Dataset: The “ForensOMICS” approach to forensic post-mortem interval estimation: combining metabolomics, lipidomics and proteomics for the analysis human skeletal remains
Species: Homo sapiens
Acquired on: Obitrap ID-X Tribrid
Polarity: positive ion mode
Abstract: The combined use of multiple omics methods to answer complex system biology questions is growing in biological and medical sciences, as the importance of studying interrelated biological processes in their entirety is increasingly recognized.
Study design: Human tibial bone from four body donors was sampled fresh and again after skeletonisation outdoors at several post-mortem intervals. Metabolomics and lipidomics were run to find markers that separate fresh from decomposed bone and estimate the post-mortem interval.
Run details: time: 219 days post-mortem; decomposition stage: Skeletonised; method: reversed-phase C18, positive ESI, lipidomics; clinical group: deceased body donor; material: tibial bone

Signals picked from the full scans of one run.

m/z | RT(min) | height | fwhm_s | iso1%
614.4499 | 11.95 | 6.3e5 | 2 | -
541.4522 | 11.95 | 6.3e5 | 3 | -
858.6037 | 11.95 | 6.2e5 | 5 | -
1052.7695 | 11.95 | 6.0e5 | 3 | -
923.6404 | 11.95 | 5.7e5 | 3 | 100
1096.7948 | 11.95 | 5.7e5 | 3 | -
905.6986 | 11.95 | 5.5e5 | 11 | -
1140.8219 | 11.95 | 5.3e5 | 3 | 70
550.4207 | 11.95 | 5.3e5 | 20 | -
1184.8477 | 11.95 | 5.2e5 | 3 | 70
568.4025 | 11.95 | 5.2e5 | 3 | -
800.5626 | 11.95 | 4.9e5 | 8 | -
870.7559 | 11.95 | 4.8e5 | 2 | -
532.3865 | 11.95 | 4.7e5 | 6 | -
524.3769 | 11.95 | 4.6e5 | 3 | -
636.4482 | 11.95 | 4.6e5 | 2 | -
865.5988 | 11.95 | 4.5e5 | 2 | -
700.5590 | 11.95 | 4.0e5 | 6 | -
889.7292 | 11.95 | 4.0e5 | 3 | -
640.5383 | 11.95 | 3.7e5 | 3 | -
946.1552 | 11.95 | 3.5e5 | 3 | -
642.4807 | 11.95 | 3.5e5 | 3 | -
873.7328 | 11.95 | 3.5e5 | 5 | -
844.5885 | 11.95 | 3.5e5 | 9 | -
864.6269 | 11.95 | 3.4e5 | 8 | -
541.4160 | 11.95 | 3.4e5 | 3 | -
833.6410 | 11.95 | 3.4e5 | 6 | -
920.8285 | 11.95 | 3.4e5 | 4 | 69
888.1131 | 11.95 | 3.4e5 | 4 | 59
539.3858 | 11.95 | 3.3e5 | 6 | 50
641.7796 | 11.95 | 3.3e5 | 5 | -
968.1684 | 11.95 | 3.2e5 | 2 | -
597.7529 | 11.95 | 3.2e5 | 15 | -
746.5283 | 11.95 | 3.2e5 | 2 | -
910.1267 | 11.95 | 3.1e5 | 6 | 57
923.7900 | 11.95 | 3.0e5 | 8 | -
1170.8595 | 11.95 | 3.0e5 | 8 | -
637.1167 | 11.95 | 3.0e5 | 4 | -
894.8128 | 11.95 | 2.7e5 | 5 | -
729.5942 | 11.95 | 2.7e5 | 2 | -
484.3837 | 11.95 | 2.6e5 | 3 | -
612.7630 | 11.95 | 2.5e5 | 10 | -
666.4687 | 11.95 | 2.4e5 | 7 | -
948.8606 | 11.95 | 2.4e5 | 4 | -
891.7425 | 11.95 | 2.4e5 | 4 | -
908.6534 | 11.95 | 2.4e5 | 6 | -
922.8426 | 11.95 | 2.3e5 | 9 | -
745.5889 | 11.95 | 2.2e5 | 9 | -
805.6111 | 11.95 | 2.2e5 | 4 | -
656.4567 | 11.95 | 2.1e5 | 4 | -
572.9355 | 11.95 | 2.1e5 | 7 | -
644.6151 | 11.95 | 2.1e5 | 5 | -
862.7295 | 11.95 | 1.9e5 | 4 | -
810.6835 | 11.95 | 1.9e5 | 7 | -
549.5080 | 11.95 | 1.9e5 | 11 | -
734.7400 | 11.95 | 1.9e5 | 5 | -
825.6960 | 11.98 | 6.3e5 | 7 | 53
679.6405 | 11.98 | 2.5e5 | 6 | 63
851.7115 | 11.99 | 7.6e5 | 7 | 57
793.6705 | 11.99 | 1.9e5 | 8 | -
816.7455 | 12.00 | 2.5e5 | 10 | 67
645.4997 | 12.01 | 9.4e5 | 2 | -
832.6375 | 12.01 | 7.3e5 | 3 | -
844.0870 | 12.01 | 5.6e5 | 3 | -
1169.8570 | 12.01 | 5.6e5 | 6 | -
788.6114 | 12.01 | 5.5e5 | 7 | 43
466.3760 | 12.01 | 5.1e5 | 3 | -
576.4125 | 12.01 | 5.0e5 | 6 | 28
453.3999 | 12.01 | 4.8e5 | 2 | -
421.3543 | 12.01 | 4.8e5 | 8 | -
510.4018 | 12.01 | 4.6e5 | 2 | -
744.5856 | 12.01 | 4.2e5 | 13 | -
660.5186 | 12.01 | 4.1e5 | 6 | -
817.6464 | 12.01 | 4.1e5 | 7 | -
965.7197 | 12.01 | 4.1e5 | 7 | -
629.5047 | 12.01 | 4.0e5 | 4 | -
395.3579 | 12.01 | 4.0e5 | 2 | -
554.0608 | 12.01 | 3.8e5 | 3 | 66
887.6117 | 12.01 | 3.6e5 | 6 | -
629.4693 | 12.01 | 3.6e5 | 7 | -
902.6306 | 12.01 | 3.5e5 | 3 | -
673.5307 | 12.01 | 3.4e5 | 13 | -
378.3318 | 12.01 | 3.4e5 | 4 | -
514.4236 | 12.01 | 3.4e5 | 3 | -
593.0902 | 12.01 | 3.3e5 | 5 | -
407.3384 | 12.01 | 3.3e5 | 3 | -
804.5694 | 12.01 | 3.2e5 | 6 | -
1053.7721 | 12.01 | 3.2e5 | 7 | -
563.7388 | 12.01 | 3.2e5 | 6 | -
524.4537 | 12.01 | 3.0e5 | 6 | -
1097.7992 | 12.01 | 2.9e5 | 7 | -
536.4058 | 12.01 | 2.9e5 | 6 | -
704.5451 | 12.01 | 2.6e5 | 6 | -
848.5948 | 12.01 | 2.4e5 | 4 | -
568.4799 | 12.01 | 2.3e5 | 10 | -
394.3181 | 12.01 | 2.1e5 | 7 | -
492.8670 | 12.01 | 2.0e5 | 8 | -
453.3634 | 12.01 | 1.9e5 | 15 | -
568.4436 | 12.01 | 1.9e5 | 14 | -
699.5976 | 12.01 | 1.9e5 | 18 | -
877.7272 | 12.04 | 1.0e6 | 8 | 60
893.7007 | 12.04 | 2.4e5 | 8 | 52
569.0708 | 12.04 | 1.9e5 | 11 | -
903.7428 | 12.07 | 1.0e6 | 6 | 59
919.7168 | 12.07 | 2.3e5 | 5 | -
925.8013 | 12.08 | 3.0e5 | 10 | -
583.4122 | 12.08 | 2.9e5 | 17 | -
940.8310 | 12.08 | 1.8e5 | 6 | 81
369.3535 | 12.08 | 1.8e5 | 6 | -
607.7654 | 12.09 | 3.2e5 | 7 | -
510.3674 | 12.09 | 2.0e5 | 8 | -
725.6825 | 12.11 | 5.8e5 | 4 | 52
813.6964 | 12.11 | 3.1e5 | 7 | -
736.7564 | 12.12 | 2.8e5 | 5 | 66
504.3690 | 12.12 | 2.4e5 | 4 | 53
780.7824 | 12.13 | 3.2e5 | 4 | 48
607.4311 | 12.14 | 5.1e5 | 9 | -
661.4895 | 12.15 | 1.9e5 | 8 | -
839.7115 | 12.18 | 2.5e5 | 15 | -
862.7860 | 12.19 | 1.0e6 | 14 | -
835.7598 | 12.19 | 9.1e5 | 14 | -
888.8020 | 12.23 | 8.8e5 | 8 | 54
863.7902 | 12.23 | 6.4e5 | 14 | -
914.8186 | 12.23 | 4.5e5 | 6 | -
887.7904 | 12.23 | 4.1e5 | 9 | -
954.8350 | 12.23 | 2.8e5 | 6 | 58
1152.9394 | 12.23 | 1.9e5 | 6 | -
659.6339 | 12.25 | 2.4e5 | 5 | -
915.8224 | 12.25 | 2.2e5 | 7 | -
886.7875 | 12.26 | 5.7e5 | 8 | -
590.5679 | 12.27 | 3.6e5 | 6 | 53
874.7380 | 12.27 | 3.3e5 | 11 | -
658.6306 | 12.28 | 4.6e5 | 7 | -
787.6405 | 12.29 | 4.8e5 | 6 | 45
873.7342 | 12.31 | 5.6e5 | 12 | -
924.8034 | 12.32 | 7.7e5 | 7 | 74
510.0350 | 12.32 | 2.1e5 | 10 | -
865.7280 | 12.32 | 1.9e5 | 13 | -
898.7877 | 12.33 | 9.7e5 | 6 | 56
952.8340 | 12.33 | 3.7e5 | 7 | 66
921.8108 | 12.34 | 5.2e5 | 6 | 37
964.8694 | 12.34 | 2.0e5 | 12 | -
539.7200 | 12.34 | 1.9e5 | 11 | -
549.5089 | 12.34 | 1.8e5 | 17 | -
897.7323 | 12.36 | 9.7e5 | 6 | 57
920.8064 | 12.36 | 9.6e5 | 5 | -
919.7891 | 12.36 | 3.5e5 | 5 | -
857.7401 | 12.36 | 2.0e5 | 5 | -
811.7600 | 12.37 | 7.3e5 | 5 | -
666.1330 | 12.40 | 2.8e5 | 13 | -
801.6965 | 12.40 | 2.7e5 | 5 | 58
730.5867 | 12.40 | 2.3e5 | 4 | -
827.7121 | 12.42 | 8.2e5 | 5 | 51
855.7341 | 12.42 | 2.9e5 | 7 | -
854.7308 | 12.45 | 9.8e5 | 6 | -
889.7297 | 12.45 | 8.2e5 | 6 | 60
905.8293 | 12.45 | 5.1e5 | 8 | -
881.7495 | 12.45 | 4.9e5 | 7 | 22
934.7876 | 12.45 | 2.8e5 | 6 | 79
604.5835 | 12.45 | 7.0e5 | 4 | 45
869.7013 | 12.46 | 2.9e5 | 7 | 56
921.7331 | 12.46 | 2.1e5 | 6 | 88
680.8083 | 12.46 | 1.9e5 | 11 | -
509.7005 | 12.47 | 2.2e5 | 13 | -
564.0742 | 12.47 | 2.1e5 | 3 | -
895.7168 | 12.50 | 3.9e5 | 7 | 59
927.8188 | 12.51 | 5.8e5 | 7 | -
926.8184 | 12.51 | 5.3e5 | 8 | -
942.8488 | 12.52 | 2.7e5 | 8 | 72
1100.9607 | 12.53 | 8.5e5 | 5 | 73
920.8599 | 12.53 | 3.7e5 | 7 | 82
954.8491 | 12.53 | 2.0e5 | 9 | -
646.6307 | 12.55 | 8.0e5 | 5 | 43
892.8283 | 12.57 | 9.2e5 | 9 | 57
865.8054 | 12.57 | 8.9e5 | 12 | 34
841.7272 | 12.57 | 2.5e5 | 12 | -
384.2975 | 12.58 | 2.0e5 | 28 | -
764.7876 | 12.59 | 4.2e5 | 4 | -
534.3888 | 12.59 | 3.5e5 | 10 | -
630.5991 | 12.59 | 3.0e5 | 7 | -
672.6469 | 12.60 | 2.0e5 | 7 | -
666.4688 | 12.63 | 2.4e5 | 16 | -
934.7889 | 12.64 | 4.8e5 | 7 | -
768.7460 | 12.64 | 3.8e5 | 4 | 66
706.6304 | 12.64 | 3.5e5 | 8 | 58
789.6568 | 12.64 | 2.6e5 | 5 | 55
796.7775 | 12.65 | 2.1e5 | 5 | 79
889.7294 | 12.67 | 7.7e5 | 6 | 69
811.7600 | 12.67 | 6.9e5 | 12 | 29
917.8375 | 12.67 | 5.6e5 | 10 | 44
935.7916 | 12.67 | 3.7e5 | 6 | -
867.7429 | 12.67 | 3.3e5 | 12 | 68
870.7143 | 12.67 | 3.3e5 | 4 | 64
806.6831 | 12.67 | 3.0e5 | 2 | 50
487.3625 | 12.67 | 2.3e5 | 4 | -
915.8210 | 12.70 | 2.0e5 | 10 | -
916.8340 | 12.70 | 9.1e5 | 9 | -
510.4380 | 12.70 | 5.2e5 | 6 | 30
965.7193 | 12.70 | 3.9e5 | 4 | -
1053.7728 | 12.70 | 2.5e5 | 9 | -
